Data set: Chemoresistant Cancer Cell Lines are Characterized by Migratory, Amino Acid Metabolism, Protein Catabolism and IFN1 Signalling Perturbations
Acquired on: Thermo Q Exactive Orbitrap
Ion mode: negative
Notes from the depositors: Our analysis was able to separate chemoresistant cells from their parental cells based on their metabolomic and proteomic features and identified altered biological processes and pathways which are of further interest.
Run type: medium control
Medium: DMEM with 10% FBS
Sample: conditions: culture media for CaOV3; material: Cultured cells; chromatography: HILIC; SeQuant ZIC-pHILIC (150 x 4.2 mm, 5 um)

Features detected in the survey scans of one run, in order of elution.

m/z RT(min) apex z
189.942 15.28 6.3e5 -
606.781 15.28 5.4e5 -
472.821 15.28 4.5e5 -
242.878 15.29 2.5e6 -
574.742 15.29 2.3e6 -
634.698 15.29 2.3e6 -
406.801 15.29 2.1e6 -
566.729 15.29 1.5e6 -
484.850 15.29 1.5e6 -
632.701 15.29 1.4e6 -
546.823 15.29 1.4e6 -
680.707 15.29 1.3e6 -
662.740 15.29 1.3e6 -
504.729 15.29 1.2e6 -
415.797 15.29 1.1e6 -
682.705 15.29 1.1e6 -
484.723 15.29 1.0e6 -
178.815 15.29 1.0e6 -
548.730 15.29 9.3e5 -
183.984 15.29 8.5e5 -
282.874 15.29 7.9e5 -
497.756 15.29 7.8e5 -
529.733 15.29 7.7e5 -
624.689 15.29 7.7e5 -
556.715 15.29 7.5e5 -
684.645 15.29 7.4e5 -
418.793 15.29 6.6e5 -
502.728 15.29 6.1e5 -
367.881 15.29 6.1e5 -
453.747 15.29 5.6e5 -
438.841 15.29 5.6e5 -
328.859 15.29 5.2e5 -
192.867 15.29 5.2e5 -
402.833 15.29 5.1e5 -
340.832 15.29 5.0e5 -
432.813 15.29 4.7e5 -
484.798 15.29 4.5e5 -
284.871 15.29 4.5e5 -
379.831 15.29 4.3e5 -
256.836 15.29 4.3e5 -
